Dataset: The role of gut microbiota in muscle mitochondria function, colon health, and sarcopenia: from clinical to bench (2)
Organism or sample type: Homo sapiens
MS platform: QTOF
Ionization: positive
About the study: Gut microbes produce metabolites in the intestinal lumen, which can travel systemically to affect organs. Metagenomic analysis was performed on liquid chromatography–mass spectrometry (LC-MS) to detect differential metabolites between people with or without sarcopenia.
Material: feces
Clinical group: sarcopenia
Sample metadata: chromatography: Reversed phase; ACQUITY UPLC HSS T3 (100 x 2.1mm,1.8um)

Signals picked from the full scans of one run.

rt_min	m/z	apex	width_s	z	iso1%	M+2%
12.08	485.359	3.7e2	5	-	-	-
12.09	244.954	6.0e2	2	-	-	-
12.11	122.071	7.7e2	2	-	-	-
12.11	560.367	6.0e2	2	-	-	-
12.13	278.955	8.3e2	2	-	-	-
12.14	82.998	1.1e3	2	-	-	-
12.14	480.978	1.1e3	2	-	-	-
12.14	141.040	7.1e2	2	-	-	-
12.14	436.943	5.6e2	2	-	-	-
12.14	282.013	1.2e3	2	-	-	-
12.14	578.959	8.6e2	7	-	-	-
12.14	342.960	5.0e2	9	-	-	-
12.15	556.964	9.6e2	3	-	-	-
12.15	141.005	4.9e2	10	-	-	-
12.16	315.006	1.2e3	4	-	-	-
12.16	418.946	8.6e2	4	-	-	-
12.16	457.283	7.8e2	4	-	-	-
12.16	812.931	4.6e2	3	-	-	-
12.16	333.016	3.1e2	2	-	-	-
12.17	159.970	1.2e3	9	-	-	-
12.17	354.941	8.0e2	9	-	-	-
12.17	590.913	7.7e2	3	-	-	-
12.17	512.929	4.8e2	5	-	-	-
12.17	493.949	4.6e2	2	-	-	-
12.17	576.935	4.3e2	3	-	-	-
12.17	317.958	3.1e2	3	-	-	-
12.17	736.947	2.3e2	3	-	-	-
12.18	315.963	8.2e2	6	-	-	-
12.18	102.969	7.8e2	8	-	-	-
12.18	175.028	6.6e2	9	-	-	-
12.18	374.938	6.1e2	11	-	-	-
12.18	434.922	5.4e2	4	-	-	-
12.18	532.926	3.8e2	4	-	-	-
12.18	261.101	3.1e2	3	-	-	-
12.19	187.064	6.5e2	13	-	-	-
12.19	199.001	6.4e2	8	-	-	-
12.19	514.929	4.8e2	5	-	-	-
12.19	292.910	3.4e2	3	-	-	-
12.19	200.023	3.6e2	5	-	-	-
12.20	356.939	7.3e2	9	-	-	-
12.23	381.296	5.3e2	12	-	-	-
12.26	344.984	6.7e2	9	-	-	-
12.27	456.941	4.3e2	10	-	-	-
12.29	216.950	2.7e2	9	-	-	-
12.31	278.954	3.8e2	10	-	-	-
12.35	155.974	3.0e2	4	-	-	-
12.38	186.118	3.5e2	9	-	-	-
12.39	80.948	6.5e2	3	-	-	-
12.39	205.143	5.8e2	12	-	-	-
12.40	74.932	7.0e2	3	-	-	-
12.40	115.957	4.6e2	2	-	-	-
12.42	87.044	9.1e2	15	-	-	-
12.43	89.060	4.7e2	18	-	-	-
12.44	177.947	3.1e2	5	-	-	-
12.46	107.070	5.9e2	19	-	-	-
12.46	86.061	3.8e2	15	-	-	-
12.48	104.993	7.4e2	13	-	-	-
12.48	338.968	6.0e2	5	-	-	-
12.48	100.076	4.3e2	28	-	-	-
12.53	159.992	4.2e2	19	-	-	-
12.54	187.064	5.1e2	15	-	-	-
12.55	80.948	3.2e2	3	-	-	-
12.59	107.967	5.3e2	17	-	-	-
12.61	82.998	3.5e2	14	-	-	-
12.61	102.969	3.5e2	10	-	-	-
12.62	71.953	3.4e2	10	-	-	-
12.63	99.980	4.9e2	16	-	-	-
12.64	158.997	7.7e2	14	-	-	-
12.67	98.961	3.6e2	15	-	-	-
12.70	53.019	4.1e2	11	-	-	-
12.70	218.925	2.4e2	5	-	-	-
12.73	218.974	4.0e2	16	-	-	-
12.75	142.938	5.5e2	36	-	-	-
12.75	194.963	4.2e2	24	-	-	-
12.79	128.952	2.5e2	2	-	-	-
12.84	116.437	4.9e2	44	-	-	-
12.88	130.966	3.5e2	16	-	-	-
12.91	100.076	3.4e2	4	-	-	-
12.91	189.992	2.5e2	5	-	-	-
12.92	90.936	4.3e2	30	-	-	-
12.97	56.966	2.7e2	5	-	-	-
12.97	81.938	3.3e2	12	-	-	-
13.00	100.076	3.2e2	6	-	-	-
13.02	104.958	3.2e2	6	-	-	-
13.04	144.982	9.4e2	41	-	-	-
13.06	90.903	4.0e2	7	-	-	-
13.10	350.901	2.5e2	5	-	-	-
13.12	87.938	6.8e2	32	-	-	-
13.14	115.958	4.3e2	19	-	-	-
13.15	91.015	2.7e2	5	-	-	-
13.16	191.022	3.1e2	5	-	-	-
13.20	158.019	2.4e2	4	-	-	-
13.22	86.061	3.4e2	40	-	-	-
13.26	81.938	3.1e2	4	-	-	-
13.29	126.999	3.4e2	9	-	-	-
13.29	259.939	3.2e2	7	-	-	-
13.29	91.015	2.9e2	8	-	-	-
13.31	100.957	3.7e2	39	-	-	-
13.32	108.962	5.0e2	56	-	-	-
13.32	194.963	3.3e2	11	-	-	-
13.39	130.966	3.8e2	23	-	-	-
13.41	104.959	2.7e2	4	-	-	-
13.45	90.936	3.7e2	3	-	-	-
13.45	245.890	2.9e2	4	-	-	-
13.46	129.956	2.4e2	5	-	-	-
13.47	205.988	3.5e2	14	-	-	-
13.47	80.948	2.7e2	9	-	-	-
13.50	350.902	3.2e2	10	-	-	-
13.52	91.015	3.5e2	13	-	-	-
13.56	71.930	3.2e2	2	-	-	-
13.56	170.982	3.0e2	4	-	-	-
13.57	183.953	3.0e2	4	-	-	-
13.57	118.910	2.9e2	14	-	-	-
13.60	101.008	3.6e2	8	-	-	-
13.60	136.061	2.8e2	3	-	-	-
13.60	143.994	2.8e2	6	-	-	-
13.62	126.999	3.3e2	13	-	-	-
13.62	160.949	2.8e2	5	-	-	-
13.66	131.974	4.4e2	32	-	-	-
13.67	81.938	2.4e2	4	-	-	-
13.68	233.004	3.5e2	36	-	-	-
13.68	100.974	3.4e2	4	-	-	-
13.68	245.890	3.2e2	6	-	-	-
13.69	74.061	2.8e2	5	-	-	-
13.70	183.953	4.4e2	10	-	-	-
13.71	83.999	2.6e2	5	-	-	-
13.71	170.982	2.9e2	8	-	-	-
13.72	148.977	2.5e2	6	-	-	-
13.74	234.889	3.4e2	23	-	-	-
13.75	217.038	3.8e2	20	-	-	-
13.76	71.930	3.1e2	4	-	-	-
13.76	100.980	3.2e2	5	-	-	-
13.76	205.987	3.2e2	17	-	-	-
13.77	81.938	2.5e2	5	-	-	-
13.81	350.901	2.2e2	2	-	-	-
13.81	184.045	3.2e2	4	-	-	-
13.84	240.987	3.6e2	10	-	-	-
13.86	148.976	3.1e2	6	-	-	-
13.86	80.948	2.9e2	6	-	-	-
13.89	116.928	3.7e2	36	-	-	-
13.90	81.070	3.6e2	3	-	-	-
13.90	288.908	2.7e2	3	-	-	-
